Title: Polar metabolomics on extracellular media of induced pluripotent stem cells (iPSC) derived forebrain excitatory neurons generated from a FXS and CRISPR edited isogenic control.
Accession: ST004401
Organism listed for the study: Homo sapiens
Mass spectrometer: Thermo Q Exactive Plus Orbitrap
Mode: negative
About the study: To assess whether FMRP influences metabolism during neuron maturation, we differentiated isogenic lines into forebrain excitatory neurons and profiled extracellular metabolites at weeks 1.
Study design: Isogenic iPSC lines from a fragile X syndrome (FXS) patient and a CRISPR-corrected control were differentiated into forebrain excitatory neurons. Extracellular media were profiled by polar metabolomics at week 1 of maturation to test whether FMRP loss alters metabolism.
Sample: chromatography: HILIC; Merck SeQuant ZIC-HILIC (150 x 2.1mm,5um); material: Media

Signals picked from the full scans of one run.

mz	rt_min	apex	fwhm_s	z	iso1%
353.026	3.25	6.0e4	16	-	-
367.028	3.27	5.1e4	16	1	22
128.927	3.29	1.3e5	10	-	-
352.042	3.29	1.3e5	23	-	-
774.126	3.29	8.1e4	13	-	-
128.979	3.29	4.7e4	7	-	-
729.089	3.31	1.5e5	11	-	-
356.048	3.31	8.5e4	16	-	-
71.012	3.31	4.3e4	7	-	-
275.090	3.31	3.3e4	4	-	-
564.137	3.32	5.5e4	19	1	32
197.057	3.34	9.1e4	65	-	-
122.043	3.34	7.0e4	17	-	-
221.068	3.34	4.9e4	6	-	-
128.884	3.34	3.9e4	7	-	-
376.034	3.34	3.4e4	23	-	-
79.956	3.36	7.2e4	26	-	-
201.041	3.36	3.9e4	6	-	-
111.044	3.38	6.5e4	6	-	-
313.098	3.38	5.2e4	19	-	-
137.009	3.38	5.1e4	17	-	-
211.097	3.38	4.6e4	19	-	-
228.052	3.38	4.3e4	9	-	-
194.905	3.38	4.2e4	12	-	-
225.077	3.38	3.6e4	4	-	-
375.031	3.39	1.6e5	21	-	-
170.081	3.41	1.5e5	23	-	-
76.987	3.41	8.4e4	10	-	-
72.992	3.41	8.4e4	63	-	-
115.039	3.41	7.0e4	159	-	-
152.082	3.41	6.7e4	13	-	-
124.014	3.41	5.9e4	26	-	-
99.055	3.41	5.6e4	16	-	-
127.014	3.41	5.1e4	13	-	-
438.027	3.41	4.7e4	11	-	-
415.023	3.41	4.6e4	20	-	-
112.998	3.41	4.3e4	6	-	-
107.031	3.41	4.2e4	9	-	-
188.092	3.43	2.7e5	33	-	-
131.043	3.43	9.4e4	176	-	-
176.093	3.43	6.5e4	30	-	-
93.027	3.43	6.1e4	33	-	-
215.105	3.43	6.0e4	43	-	-
208.062	3.43	5.7e4	26	-	-
175.098	3.43	4.8e4	10	-	-
169.061	3.43	4.4e4	6	-	-
247.120	3.43	3.9e4	4	-	-
165.077	3.46	2.7e5	125	-	-
133.059	3.46	2.5e5	203	-	-
158.071	3.46	2.2e5	137	-	-
211.073	3.46	2.0e5	204	-	-
227.104	3.46	1.3e5	53	1	5
149.035	3.46	9.7e4	136	-	-
340.117	3.46	7.5e4	23	-	-
180.041	3.46	7.0e4	12	-	-
192.077	3.46	6.5e4	64	-	-
148.070	3.46	5.9e4	16	-	-
192.088	3.46	5.8e4	17	-	-
226.084	3.46	5.7e4	27	-	-
83.032	3.46	5.7e4	13	-	-
204.052	3.46	5.5e4	26	-	-
129.045	3.46	5.3e4	9	-	-
190.081	3.46	4.4e4	16	-	-
245.079	3.46	4.2e4	7	-	-
186.086	3.46	3.6e4	6	-	-
121.014	3.48	4.3e4	6	-	-
164.021	3.48	4.1e4	6	-	-
188.065	3.48	3.4e4	9	-	-
168.077	3.50	4.6e4	9	-	-
99.008	3.53	6.0e4	13	-	-
94.037	3.53	4.1e4	6	-	-
220.101	3.53	3.7e4	6	-	-
124.039	3.58	4.3e4	36	-	-
185.083	3.60	3.1e5	201	-	-
134.071	3.60	3.1e5	157	-	-
156.056	3.60	2.5e5	203	-	-
191.057	3.60	2.1e5	201	-	-
143.035	3.60	1.4e5	130	-	-
185.046	3.60	1.3e5	197	-	-
115.029	3.60	1.3e5	187	-	-
117.045	3.60	1.1e5	157	-	-
187.073	3.60	1.1e5	187	-	-
186.067	3.60	6.3e4	56	-	-
165.018	3.60	5.9e4	20	-	-
155.045	3.60	5.9e4	52	-	-
175.025	3.60	5.6e4	42	-	-
172.957	3.60	5.3e4	25	-	-
129.045	3.60	4.5e4	6	-	-
160.087	3.60	4.5e4	7	-	-
217.109	3.60	4.2e4	7	-	-
163.050	3.60	4.1e4	6	-	-
167.979	3.60	4.1e4	7	-	-
251.069	3.60	3.5e4	4	-	-
135.055	3.63	2.6e5	173	-	-
164.046	3.63	2.6e5	160	-	-
120.019	3.63	2.2e5	197	-	-
147.030	3.63	2.0e5	82	-	-
182.046	3.63	1.6e5	117	-	-
151.061	3.63	1.5e5	127	-	-
172.070	3.63	1.3e5	136	-	-
158.054	3.63	1.2e5	160	-	-
147.055	3.63	1.1e5	156	-	-
218.068	3.63	1.1e5	138	-	-
180.041	3.63	7.9e4	19	-	-
199.098	3.63	7.9e4	62	-	-
137.071	3.63	7.6e4	137	-	-
207.088	3.63	7.4e4	46	-	-
215.057	3.63	6.9e4	25	-	-
217.084	3.63	6.7e4	33	-	-
122.966	3.63	6.4e4	72	-	-
186.041	3.63	6.4e4	61	-	-
149.071	3.63	6.2e4	94	-	-
188.082	3.63	6.1e4	84	-	-
119.048	3.63	6.0e4	32	-	-
123.038	3.63	5.7e4	14	-	-
171.030	3.63	5.2e4	23	-	-
179.093	3.63	4.5e4	7	-	-
147.075	3.63	4.2e4	12	-	-
192.041	3.63	4.2e4	13	-	-
286.141	3.63	4.1e4	30	-	-
110.071	3.63	4.1e4	17	-	-
127.014	3.63	4.1e4	13	-	-
194.905	3.63	3.7e4	10	-	-
135.019	3.65	1.6e5	108	-	-
116.034	3.65	7.2e4	88	-	-
201.041	3.65	5.5e4	9	-	-
153.066	3.65	5.1e4	25	-	-
174.086	3.65	4.4e4	16	-	-
136.990	3.65	3.8e4	6	-	-
137.940	3.67	5.8e4	59	-	-
151.039	3.67	3.9e4	6	-	-
131.060	3.70	8.3e4	68	-	-
94.048	3.70	6.5e4	17	-	-
263.077	3.70	4.4e4	13	-	-
138.038	3.72	2.0e5	22	-	-
134.894	3.72	4.8e4	9	-	-
150.030	3.75	3.1e5	197	-	-
123.019	3.75	3.1e5	173	-	-
76.003	3.75	2.7e5	27	-	-
146.054	3.75	2.7e5	127	-	-
138.030	3.75	2.6e5	121	-	-
96.008	3.75	2.5e5	131	-	-
152.046	3.75	2.5e5	196	-	-
191.093	3.75	2.2e5	173	-	-
115.014	3.75	1.8e5	45	-	-
104.024	3.75	1.8e5	78	-	-
98.035	3.75	1.7e5	139	-	-
140.045	3.75	1.6e5	125	-	-
97.003	3.75	1.6e5	29	-	-
176.057	3.75	1.5e5	189	-	-
127.050	3.75	1.5e5	170	-	-
118.004	3.75	1.4e5	110	-	-
94.040	3.75	1.4e5	95	-	-
79.029	3.75	1.3e5	117	-	-
100.998	3.75	1.3e5	27	-	-
146.046	3.75	1.1e5	81	-	-
119.043	3.75	9.9e4	117	-	-
126.030	3.75	9.9e4	46	-	-
244.084	3.75	9.4e4	4	-	-
100.003	3.75	9.4e4	139	-	-
96.044	3.75	8.4e4	130	-	-
168.041	3.75	8.1e4	30	-	-
124.014	3.75	7.5e4	17	-	-
231.100	3.75	7.5e4	29	-	-
85.039	3.75	7.4e4	10	-	-
139.061	3.75	7.0e4	25	-	-
234.100	3.75	6.5e4	6	-	-
112.003	3.75	6.3e4	43	-	-
120.032	3.75	6.3e4	14	-	-
216.052	3.75	6.2e4	29	-	-
163.025	3.75	5.8e4	17	-	-
226.092	3.75	5.7e4	4	-	-
175.098	3.75	5.2e4	9	-	-
145.059	3.75	5.1e4	19	-	-
163.050	3.75	4.9e4	6	-	-
265.085	3.75	4.4e4	4	-	-
232.120	3.75	4.3e4	4	-	-
280.132	3.75	4.3e4	7	-	-
167.045	3.75	4.0e4	7	-	-
238.093	3.75	3.8e4	7	-	-
242.080	3.75	3.7e4	4	-	-
106.043	3.77	9.0e4	14	-	-
134.054	3.77	7.3e4	134	-	-
150.041	3.79	3.7e4	7	-	-
220.101	3.79	3.4e4	4	-	-
138.055	3.82	1.4e5	19	-	-
148.070	3.82	6.2e4	19	-	-
214.092	3.82	4.1e4	9	-	-
345.126	3.84	3.0e5	10	1	19
122.060	3.84	8.0e4	13	-	-
190.048	3.84	5.7e4	7	-	-
241.217	3.84	5.6e4	172	-	-
134.894	3.84	5.5e4	19	-	-
152.082	3.84	5.2e4	19	-	-
152.001	3.87	3.0e5	17	-	-
111.055	3.87	2.9e5	169	-	-
135.067	3.87	2.8e5	107	-	-
166.050	3.87	2.5e5	17	-	-
159.030	3.87	2.1e5	173	-	-
84.019	3.87	1.1e5	46	-	-
153.030	3.87	1.0e5	98	-	-
108.044	3.87	9.8e4	49	-	-
187.081	3.87	9.1e4	120	-	-
139.014	3.87	7.5e4	148	-	-
344.130	3.87	7.3e4	13	-	-
121.003	3.87	6.8e4	107	-	-
176.065	3.87	6.7e4	53	-	-
84.044	3.87	5.8e4	33	-	-
71.012	3.87	5.4e4	16	-	-
198.042	3.87	4.8e4	13	-	-
91.012	3.87	4.1e4	6	-	-
85.028	3.89	2.2e5	174	-	-
203.057	3.89	1.4e5	166	-	-
119.035	3.89	1.2e5	125	-	-
115.003	3.89	1.0e5	95	-	-
178.073	3.89	7.3e4	74	-	-
151.070	3.89	7.2e4	56	-	-
141.030	3.89	6.8e4	91	-	-
72.008	3.89	6.0e4	43	-	-
230.041	3.89	5.5e4	14	-	-
201.041	3.89	5.1e4	20	-	-
178.025	3.89	3.8e4	9	-	-
136.998	3.91	6.2e4	110	-	-
164.034	3.91	6.0e4	30	-	-
175.080	3.91	4.8e4	23	-	-
112.984	3.91	4.0e4	10	-	-
138.019	3.94	8.5e4	164	-	-
187.098	3.94	8.2e4	71	-	-
166.017	3.94	5.1e4	22	-	-
94.037	3.94	5.0e4	22	-	-
155.070	3.94	4.3e4	9	-	-
222.099	3.94	3.2e4	3	-	-
224.104	3.94	7.6e4	27	-	-
255.089	3.96	7.4e4	25	-	-
164.057	3.96	7.2e4	36	-	-
208.062	3.96	7.0e4	9	-	-
217.084	3.96	6.7e4	49	-	-
206.068	3.96	5.1e4	42	-	-
121.014	3.96	4.8e4	16	-	-
171.102	3.96	4.8e4	23	-	-
85.039	3.96	4.1e4	6	-	-
235.083	3.96	3.2e4	6	-	-
144.066	3.99	1.2e5	53	-	-
199.098	3.99	5.8e4	19	-	-
168.041	3.99	5.2e4	6	-	-
211.097	3.99	5.0e4	25	-	-
168.077	3.99	4.0e4	6	-	-
108.032	4.01	1.1e5	150	-	-
136.990	4.01	1.1e5	17	-	-
120.032	4.01	5.4e4	10	-	-
179.093	4.01	5.4e4	23	-	-
145.059	4.01	4.4e4	14	-	-
228.100	4.01	3.9e4	4	-	-
151.014	4.01	3.8e4	7	-	-
194.905	4.03	5.7e4	42	-	-
153.066	4.03	5.3e4	23	-	-
207.088	4.06	7.3e4	26	-	-
171.102	4.06	5.9e4	6	-	-
173.065	4.06	5.1e4	10	-	-
205.109	4.06	4.1e4	7	-	-
309.122	4.06	3.4e4	6	-	-
93.019	4.08	8.1e4	39	-	-
106.043	4.08	7.9e4	17	-	-
164.057	4.08	6.1e4	16	-	-
215.057	4.08	6.0e4	62	-	-
83.032	4.08	5.4e4	46	-	-
143.070	4.08	5.1e4	38	-	-
157.086	4.08	3.4e4	6	-	-
353.049	4.09	1.0e5	4	-	-
117.020	4.11	2.5e5	16	-	-
201.089	4.11	1.3e5	136	-	-
197.083	4.11	1.1e5	127	-	-
106.036	4.11	7.7e4	10	-	-
176.093	4.11	7.5e4	28	-	-
214.109	4.11	7.2e4	41	-	-
195.067	4.11	7.0e4	54	-	-
174.030	4.11	6.4e4	45	-	-
215.105	4.11	5.2e4	19	-	-
182.056	4.11	4.1e4	9	-	-
110.071	4.11	3.9e4	15	-	-
167.057	4.13	1.1e5	197	-	-
181.051	4.13	7.5e4	87	-	-
168.041	4.13	6.0e4	41	-	-
137.940	4.13	5.8e4	20	-	-
163.050	4.13	5.4e4	25	-	-
192.088	4.13	5.3e4	22	-	-
123.038	4.13	4.9e4	20	-	-
256.095	4.13	4.7e4	4	-	-
224.057	4.13	4.7e4	9	-	-
188.065	4.13	4.1e4	7	-	-
174.086	4.13	4.1e4	6	-	-
152.034	4.13	3.8e4	7	-	-
162.959	4.15	1.2e5	80	-	-
168.077	4.18	3.9e4	20	-	-
206.046	4.20	9.1e4	85	-	-
72.008	4.20	5.3e4	16	-	-
151.039	4.20	4.8e4	16	-	-
190.081	4.20	4.2e4	16	-	-
154.946	4.20	3.4e4	6	-	-
228.932	4.23	1.0e5	74	-	-
137.009	4.23	4.8e4	9	-	-
192.041	4.23	3.8e4	9	-	-
99.055	4.23	3.6e4	10	-	-
151.014	4.23	3.4e4	7	-	-
117.020	4.25	2.2e5	10	-	-
189.041	4.25	9.9e4	97	-	-
312.012	4.25	5.9e4	73	-	-
199.081	4.25	5.5e4	113	-	-
152.082	4.25	5.4e4	33	-	-
175.025	4.25	4.6e4	6	-	-
204.052	4.25	4.4e4	29	-	-
173.065	4.25	4.4e4	10	-	-
120.032	4.25	4.3e4	17	-	-
96.019	4.25	3.5e4	6	-	-
188.065	4.25	3.5e4	7	-	-
112.998	4.25	3.4e4	6	-	-
162.078	4.28	2.2e5	136	-	-
200.057	4.28	2.0e5	201	-	-
158.035	4.28	1.7e5	178	-	-
123.066	4.28	8.4e4	121	-	-
112.050	4.28	7.3e4	61	-	-
174.041	4.28	7.0e4	94	-	-
168.049	4.28	6.8e4	110	-	-
178.073	4.28	6.2e4	41	-	-
129.045	4.28	5.9e4	12	-	-
163.069	4.28	5.6e4	58	-	-
162.041	4.28	5.5e4	32	-	-
124.014	4.28	5.5e4	15	-	-
180.041	4.28	5.2e4	26	-	-
125.071	4.28	5.2e4	20	-	-
171.030	4.28	5.1e4	10	-	-
208.062	4.28	5.1e4	25	-	-
201.041	4.28	4.9e4	15	-	-
109.051	4.28	4.9e4	7	-	-
160.087	4.28	4.8e4	17	-	-
123.038	4.28	4.7e4	32	-	-
145.059	4.28	4.6e4	9	-	-
181.072	4.28	4.5e4	10	-	-
167.045	4.28	4.1e4	10	-	-
258.111	4.28	3.3e4	4	-	-
158.081	4.30	3.9e4	12	-	-
156.066	4.30	3.8e4	13	-	-
112.014	4.30	3.8e4	6	-	-
157.086	4.32	5.3e4	25	-	-
124.039	4.32	4.9e4	39	-	-
205.092	4.35	5.3e4	17	-	-
260.094	4.37	3.9e4	19	-	-
151.039	4.40	4.2e4	14	-	-
178.025	4.40	4.1e4	9	-	-
163.025	4.40	3.4e4	6	-	-
281.108	4.42	1.4e5	33	-	-
139.006	4.42	6.0e4	20	-	-
176.093	4.42	5.8e4	7	-	-
124.014	4.42	5.6e4	30	-	-
117.020	4.44	2.0e5	9	-	-
134.894	4.44	6.3e4	25	-	-
130.050	4.44	6.2e4	22	-	-
126.030	4.44	5.8e4	45	-	-
107.060	4.44	5.2e4	48	-	-
175.025	4.44	4.2e4	9	-	-
110.071	4.44	4.0e4	20	-	-
120.032	4.44	3.9e4	6	-	-
94.037	4.44	3.9e4	17	-	-
110.975	4.47	2.2e5	13	-	-
198.088	4.47	6.3e4	13	-	-
198.041	4.47	3.5e4	9	-	-
400.112	4.49	1.6e5	29	1	21
100.984	4.49	7.0e4	94	-	-
220.059	4.49	3.9e4	10	-	-
249.055	4.52	3.4e4	16	-	-
136.039	4.54	4.7e4	17	-	-
124.006	4.54	4.3e4	10	-	-
167.107	4.54	3.5e4	6	-	-
117.020	4.57	1.8e5	9	-	-
162.030	4.57	1.4e5	176	-	-
187.098	4.57	7.7e4	17	-	-
149.071	4.57	5.4e4	12	-	-
145.059	4.57	5.0e4	12	-	-
129.045	4.57	4.9e4	7	-	-
127.014	4.57	4.8e4	33	-	-
194.057	4.57	4.7e4	16	-	-
284.127	4.57	4.6e4	4	-	-
190.081	4.57	4.5e4	7	-	-
201.041	4.57	4.3e4	7	-	-
211.081	4.57	4.1e4	12	-	-
167.045	4.57	3.8e4	16	-	-
266.080	4.57	3.3e4	4	-	-
175.098	4.57	3.3e4	6	-	-
197.046	4.57	3.3e4	9	-	-
73.028	4.59	1.9e5	33	-	-
90.970	4.59	8.0e4	66	-	-
176.093	4.59	4.8e4	7	-	-
214.092	4.59	4.7e4	9	-	-
192.088	4.59	4.6e4	7	-	-
115.058	4.59	4.5e4	20	-	-
262.067	4.59	4.4e4	14	-	-
179.093	4.59	3.7e4	10	-	-
163.112	4.64	6.9e4	77	-	-
136.998	4.64	6.7e4	24	-	-
240.085	4.64	6.5e4	14	-	-
